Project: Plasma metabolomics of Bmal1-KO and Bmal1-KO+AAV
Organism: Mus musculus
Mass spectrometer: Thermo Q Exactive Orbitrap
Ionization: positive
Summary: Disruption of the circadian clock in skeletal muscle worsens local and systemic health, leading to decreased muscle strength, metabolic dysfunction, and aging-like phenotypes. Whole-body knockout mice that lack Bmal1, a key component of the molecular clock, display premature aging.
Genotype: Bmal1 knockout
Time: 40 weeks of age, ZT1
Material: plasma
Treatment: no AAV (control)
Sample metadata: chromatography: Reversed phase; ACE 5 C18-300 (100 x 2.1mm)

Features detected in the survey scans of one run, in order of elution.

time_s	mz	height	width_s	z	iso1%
144	104.042	3.9e5	3	-	-
144	113.031	2.9e5	4	-	-
144	153.049	1.2e5	2	-	-
144	135.536	1.0e5	2	-	-
144	224.110	1.1e5	3	-	-
145	160.038	1.7e5	3	-	-
145	131.018	2.0e5	6	-	-
145	167.028	1.4e5	3	-	-
145	202.118	1.2e5	7	-	-
146	218.958	1.8e5	4	-	-
146	138.007	5.0e5	3	-	-
146	108.513	4.0e5	4	-	-
146	174.991	2.8e5	5	-	-
146	156.980	1.6e5	4	-	-
146	147.012	9.6e5	3	-	-
146	275.006	8.3e5	3	1	9
146	117.518	6.0e5	4	-	-
146	73.029	5.9e5	3	-	-
146	290.979	3.5e5	3	1	11
146	393.033	2.8e5	3	-	-
146	407.997	2.7e5	2	1	21
146	213.979	2.7e5	4	1	9
146	307.981	2.3e5	3	1	10
146	279.028	2.2e5	3	-	-
146	120.020	2.2e5	3	-	-
146	235.961	2.0e5	4	-	-
146	281.024	1.3e5	3	-	-
146	379.048	1.2e5	2	-	-
147	259.029	2.8e5	3	1	22
147	207.966	1.7e5	4	-	-
147	187.008	1.6e5	3	-	-
147	223.020	1.6e5	4	-	-
147	217.950	1.2e5	4	-	-
147	197.020	1.0e5	3	-	-
147	162.997	6.8e5	5	1	5
147	207.007	2.2e5	4	-	-
147	129.026	1.6e5	4	-	-
147	179.013	1.5e5	4	-	-
147	190.030	1.2e5	4	-	-
148	394.017	1.3e5	5	-	-
148	140.023	7.5e5	3	-	-
148	164.070	1.3e5	4	-	-
148	277.000	2.6e5	6	1	12
148	245.050	1.8e5	6	1	21
148	111.081	1.2e5	16	-	-
148	261.027	4.1e5	6	-	-
149	183.041	2.1e5	2	2	17
149	380.038	1.1e5	3	1	31
149	122.036	2.3e5	5	-	-
149	165.033	1.3e5	4	-	-
149	244.997	1.2e5	4	-	-
149	133.033	9.4e5	3	-	-
149	105.055	8.3e5	4	1	5
149	110.528	4.6e5	5	-	-
149	176.051	3.9e5	2	2	14
149	233.059	2.7e5	3	1	9
149	191.039	2.5e5	5	-	-
149	193.028	2.2e5	4	-	-
149	247.048	2.0e5	3	-	-
149	183.051	1.2e5	3	-	-
150	204.979	5.6e5	4	1	6
150	189.006	3.3e5	5	-	-
150	262.012	3.0e5	3	-	-
150	263.020	2.0e5	3	1	12
150	203.971	1.6e5	4	-	-
150	124.028	1.4e5	3	-	-
150	101.523	1.4e5	4	-	-
150	149.018	6.1e5	3	1	5
150	173.029	2.2e5	4	-	-
150	88.048	1.1e5	5	-	-
150	221.981	2.2e5	4	-	-
150	207.017	1.1e5	6	-	-
151	86.060	1.9e5	6	-	-
151	171.062	1.1e5	4	-	-
152	88.023	7.4e5	8	-	-
153	99.531	3.9e5	6	-	-
153	148.018	1.1e5	8	-	-
153	126.055	3.9e5	3	1	7
153	176.972	2.8e5	7	-	-
153	105.003	1.7e5	7	1	14
153	125.002	1.6e5	9	-	-
153	97.008	1.5e5	11	-	-
153	129.066	1.7e5	4	-	-
153	162.967	1.4e5	8	-	-
153	130.017	1.3e5	9	-	-
153	147.076	1.3e5	4	-	-
154	157.083	2.3e5	6	-	-
154	146.117	1.9e5	3	-	-
154	187.071	2.9e5	4	-	-
154	83.022	2.1e5	11	-	-
154	171.992	1.0e5	9	-	-
154	120.023	3.1e5	13	-	-
155	90.526	9.0e5	19	-	-
155	135.101	1.4e5	13	-	-
155	203.139	1.2e5	3	-	-
155	116.966	1.1e5	8	-	-
155	186.980	1.2e5	8	-	-
155	299.193	2.2e5	2	-	-
155	372.100	1.5e5	15	-	-
156	95.153	5.0e5	3	-	-
156	143.161	2.0e5	3	-	-
156	140.151	3.8e5	3	-	-
156	156.966	1.1e5	9	-	-
156	164.146	6.3e5	3	-	-
156	182.115	4.2e5	5	-	-
156	70.013	3.0e5	3	-	-
156	159.065	1.2e5	140	-	-
156	119.085	1.5e5	6	-	-
157	216.054	1.9e5	1	-	-
157	85.065	1.8e5	1	-	-
157	176.065	6.7e5	6	-	-
157	263.196	3.5e5	4	-	-
157	111.117	2.5e5	317	-	-
158	155.087	8.7e5	4	-	-
158	137.118	8.6e5	5	-	-
158	137.132	2.0e5	81	-	-
158	123.117	1.9e5	306	-	-
158	159.138	1.8e5	99	-	-
158	90.110	1.4e5	2	-	-
158	75.031	3.5e5	3	-	-
158	73.029	2.0e5	6	-	-
158	203.052	2.0e5	7	-	-
158	87.094	3.9e5	4	-	-
158	170.058	2.7e5	5	-	-
158	117.091	2.1e5	281	-	-
158	113.096	1.6e5	35	-	-
158	141.071	1.4e5	2	-	-
158	139.963	1.5e5	187	-	-
158	171.137	1.3e5	3	-	-
158	125.060	1.5e5	196	-	-
159	432.236	1.9e5	3	-	-
159	140.126	1.2e5	3	-	-
159	160.104	3.8e5	5	-	-
159	285.178	3.4e5	4	-	-
159	83.061	2.2e5	11	-	-
159	75.031	2.7e5	1	-	-
159	88.103	1.2e5	2	-	-
159	86.076	3.2e5	4	-	-
159	133.064	1.6e5	2	-	-
160	87.081	1.6e5	2	-	-
160	86.119	2.0e5	2	-	-
160	135.109	1.1e5	3	-	-
160	141.071	1.2e5	3	-	-
160	123.080	1.1e5	55	-	-
161	84.081	5.6e5	2	-	-
161	191.054	2.9e5	3	-	-
161	257.146	4.2e5	6	-	-
161	213.036	1.7e5	3	-	-
162	135.117	1.1e5	51	-	-
162	115.112	1.8e5	221	-	-
162	88.023	3.2e5	2	-	-
163	103.076	1.0e5	190	-	-
164	127.075	1.6e5	31	-	-
164	135.101	1.1e5	51	-	-
166	166.072	5.8e5	4	1	6
167	110.060	5.8e5	4	1	7
167	190.016	5.5e5	4	1	7
170	130.086	1.6e5	5	-	-
172	172.977	1.1e5	218	-	-
172	276.143	4.2e5	5	1	12
173	144.102	4.2e5	6	1	9
177	97.008	1.8e5	49	-	-
177	143.118	1.7e5	5	-	-
177	162.967	1.4e5	185	-	-
181	171.534	5.8e5	5	2	12
181	283.032	1.7e5	4	1	10
181	343.992	1.1e5	5	-	-
181	133.049	4.8e5	5	1	6
181	264.050	1.7e5	4	2	22
181	329.028	1.1e5	6	1	13
181	345.000	1.0e5	5	-	-
181	511.128	1.1e5	3	1	22
183	229.087	1.4e5	7	-	-
183	258.108	1.1e5	4	-	-
184	322.106	1.7e5	5	1	14
187	309.057	4.9e5	5	1	14
187	304.102	2.9e5	5	1	13
187	159.028	2.2e5	5	-	-
187	141.018	1.5e5	5	-	-
187	192.533	1.3e5	5	2	21
187	251.054	1.5e5	5	1	12
189	130.017	1.5e5	189	-	-
190	276.143	8.3e5	5	1	13
190	202.118	2.2e5	8	-	-
190	191.102	1.0e5	5	-	-
191	127.039	3.2e5	7	1	7
191	185.042	2.7e5	5	1	8
191	132.044	1.5e5	5	-	-
191	145.049	2.4e5	11	1	7
191	163.060	1.3e5	20	-	-
192	129.066	2.6e5	4	-	-
196	78.055	1.1e5	5	-	-
197	240.108	3.1e5	5	1	11
197	129.052	1.1e5	48	-	-
198	235.092	3.3e5	1	-	-
198	161.969	2.4e5	190	-	-
198	104.107	2.0e5	1	-	-
198	119.082	1.4e5	1	-	-
198	203.052	1.1e5	1	-	-
198	346.008	1.1e5	1	-	-
199	162.058	2.4e5	5	-	-
199	83.022	2.6e5	29	-	-
202	116.966	1.1e5	51	-	-
204	185.092	1.2e5	5	-	-
205	153.054	1.3e5	54	-	-
207	238.093	1.3e5	5	-	-
208	128.019	9.5e5	205	1	12
208	167.070	1.5e5	7	-	-
209	156.042	7.7e5	29	-	-
210	257.146	3.1e5	2	1	10
210	127.050	1.4e5	4	-	-
210	130.966	6.9e5	252	-	-
211	344.133	7.3e5	5	1	20
211	77.039	1.1e5	1	-	-
211	224.128	1.1e5	7	-	-
212	169.122	1.5e5	218	-	-
212	366.114	1.4e5	3	-	-
212	110.009	4.8e5	174	-	-
212	70.013	2.4e5	6	-	-
212	144.956	1.6e5	93	-	-
212	77.039	2.1e5	3	-	-
212	90.526	5.9e5	1	-	-
213	125.986	7.7e5	203	-	-
213	210.083	6.7e5	4	-	-
213	91.054	5.1e5	13	-	-
213	385.135	3.4e5	4	1	27
213	196.057	2.7e5	4	-	-
213	129.064	2.6e5	5	-	-
213	226.044	2.3e5	6	-	-
213	316.136	1.4e5	5	-	-
213	107.049	9.6e5	200	-	-
213	121.065	5.2e5	10	1	10
213	84.960	3.3e5	67	-	-
213	187.097	3.0e5	5	-	-
213	199.169	2.2e5	220	-	-
213	266.033	1.8e5	6	-	-
213	157.083	1.7e5	215	-	-
213	158.070	1.6e5	3	-	-
213	125.069	1.4e5	4	-	-
213	226.056	1.3e5	4	-	-
213	118.065	1.2e5	5	-	-
213	207.174	1.1e5	205	-	-
213	363.154	6.5e5	4	1	21
213	109.065	1.5e5	12	-	-
213	181.073	1.0e5	5	-	-
213	149.023	1.9e5	220	-	-
213	145.954	1.3e5	168	-	-
213	167.059	2.8e5	5	-	-
213	223.063	1.5e5	191	-	-
213	139.039	1.3e5	217	-	-
213	282.005	1.2e5	4	-	-
213	163.940	1.1e5	185	-	-
213	120.057	1.1e5	5	-	-
214	137.060	1.8e5	19	-	-
214	121.101	1.2e5	217	-	-
214	185.087	1.5e5	5	-	-
214	86.993	1.2e5	182	-	-
214	108.053	1.1e5	7	-	-
215	182.148	4.0e5	2	-	-
215	129.091	2.1e5	221	-	-
215	143.959	2.4e5	198	-	-
215	127.075	1.5e5	188	-	-
215	371.100	3.9e5	302	-	-
215	134.987	1.2e5	184	-	-
216	186.112	1.3e5	5	-	-
216	169.047	2.6e5	5	-	-
216	141.127	1.1e5	166	-	-
216	129.055	4.3e5	6	-	-
216	160.108	2.6e5	5	-	-
216	186.980	1.2e5	210	-	-
218	257.146	2.6e5	5	-	-
218	163.965	1.0e5	138	-	-
218	275.109	1.1e5	7	-	-
222	160.096	1.9e5	5	-	-
223	146.081	1.0e5	7	-	-
225	131.070	1.4e5	6	-	-
226	113.024	1.6e5	77	-	-
231	282.119	6.8e5	6	1	12
236	169.047	3.4e5	9	1	7
238	204.134	3.6e5	6	1	9
240	156.042	7.5e5	70	-	-
240	221.092	1.3e5	5	-	-
240	224.110	1.1e5	5	-	-
242	129.055	6.5e5	5	-	-
244	144.065	3.1e5	7	1	7
248	192.159	5.9e5	11	-	-
248	214.141	1.8e5	11	-	-
250	204.134	4.8e5	6	1	9
251	89.060	2.0e5	162	-	-
260	141.052	3.5e5	6	1	6
263	262.037	1.3e5	6	1	12
263	83.022	2.5e5	71	-	-
263	126.066	1.7e5	6	-	-
269	125.002	1.9e5	134	-	-
269	153.955	1.3e5	72	-	-
272	172.096	1.0e5	6	-	-
273	128.070	2.0e5	7	-	-
273	76.040	6.7e5	6	1	3
273	257.146	1.8e5	9	1	10
274	81.070	1.0e5	163	-	-
275	173.078	3.1e5	6	-	-
276	240.035	1.2e5	6	-	-
278	213.123	1.2e5	9	1	10
285	251.063	5.5e5	6	1	10
285	113.035	7.4e5	6	-	-
285	144.065	4.7e5	6	1	7
285	166.047	2.0e5	6	-	-
286	117.055	3.9e5	8	-	-
289	343.183	1.7e5	14	-	-
289	167.031	1.3e5	14	-	-
290	186.956	3.2e5	238	-	-
290	139.982	3.1e5	220	-	-
290	429.220	3.4e5	7	-	-
290	145.049	1.9e5	15	-	-
290	128.951	3.8e5	226	-	-
290	200.972	1.8e5	189	-	-
291	407.237	1.0e5	6	1	25
291	226.104	7.4e5	14	-	-
292	184.985	2.8e5	222	-	-
293	204.204	1.2e5	6	-	-
294	204.047	1.1e5	2	-	-
299	148.977	6.0e5	218	-	-
300	87.044	5.8e5	156	1	5
300	115.039	5.8e5	6	-	-
300	154.086	1.8e5	6	1	9
300	155.031	3.2e5	6	-	-
300	143.997	3.1e5	206	-	-
304	193.068	1.3e5	7	-	-
304	107.951	1.0e5	136	-	-
309	135.945	2.6e5	133	-	-
309	176.972	4.0e5	214	-	-
314	141.052	1.5e5	6	-	-
315	175.047	4.6e5	8	1	8
322	84.960	3.3e5	128	-	-
322	102.970	2.4e5	182	-	-
322	105.003	2.2e5	133	-	-
322	129.052	1.2e5	73	-	-
325	156.042	6.2e5	34	-	-
334	191.021	3.0e5	13	1	8
334	192.159	1.1e5	20	-	-
335	154.050	1.8e5	10	-	-
338	141.052	1.3e5	7	-	-
343	112.051	1.4e5	6	-	-
347	84.081	5.8e5	245	-	-
349	148.018	1.8e5	89	-	-
351	184.060	3.6e5	5	1	8
352	176.013	1.0e5	39	-	-
354	182.985	4.7e5	262	-	-
354	116.071	1.5e5	217	-	-
355	122.019	1.3e5	217	-	-
355	104.107	1.7e5	1	-	-
355	185.116	1.6e5	7	-	-
355	101.060	8.4e5	7	1	6
356	248.149	6.8e5	3	1	12
358	199.107	1.5e5	3	1	9
359	224.127	3.6e5	8	1	12
360	190.107	1.7e5	4	-	-
361	137.046	2.1e5	3	-	-
363	102.092	1.2e5	28	-	-
363	120.024	4.9e5	130	-	-
365	174.123	4.9e5	2	1	8
365	326.086	2.8e5	3	1	16
365	83.038	1.1e5	27	-	-
366	199.987	2.0e5	24	-	-
366	100.076	1.2e5	7	-	-
370	248.149	9.3e5	2	1	13
370	278.124	1.4e5	2	1	13
371	153.040	2.2e5	2	-	-
371	102.034	5.5e5	9	-	-
371	183.112	1.5e5	2	-	-
372	330.059	2.8e5	3	1	13
372	201.566	2.1e5	3	2	19
372	89.108	1.0e5	31	-	-
373	200.035	3.1e5	3	1	8
373	152.034	1.2e5	3	-	-
373	172.096	1.4e5	3	-	-
373	241.154	4.8e5	4	1	13
374	115.039	1.6e5	9	-	-
377	82.538	9.1e5	31	-	-
377	98.512	7.6e5	22	-	-
377	111.039	1.2e5	11	-	-
377	154.967	1.1e5	51	-	-
377	83.061	9.5e5	1	-	-
377	257.146	3.9e5	6	-	-
377	113.964	3.3e5	107	-	-
377	102.013	1.4e5	6	-	-
377	146.117	1.3e5	3	-	-
377	132.003	1.2e5	2	-	-
377	130.008	3.8e5	110	-	-
377	105.070	1.0e5	4	-	-
378	173.128	1.7e5	2	-	-
378	83.536	1.6e5	28	-	-
378	297.144	1.1e5	1	-	-
378	79.018	8.1e5	3	-	-
378	94.045	3.1e5	9	-	-
378	167.032	1.8e5	3	-	-
378	204.042	9.0e5	3	-	-
378	194.088	8.5e5	3	-	-
378	109.074	3.7e5	3	-	-
378	148.076	3.2e5	3	-	-
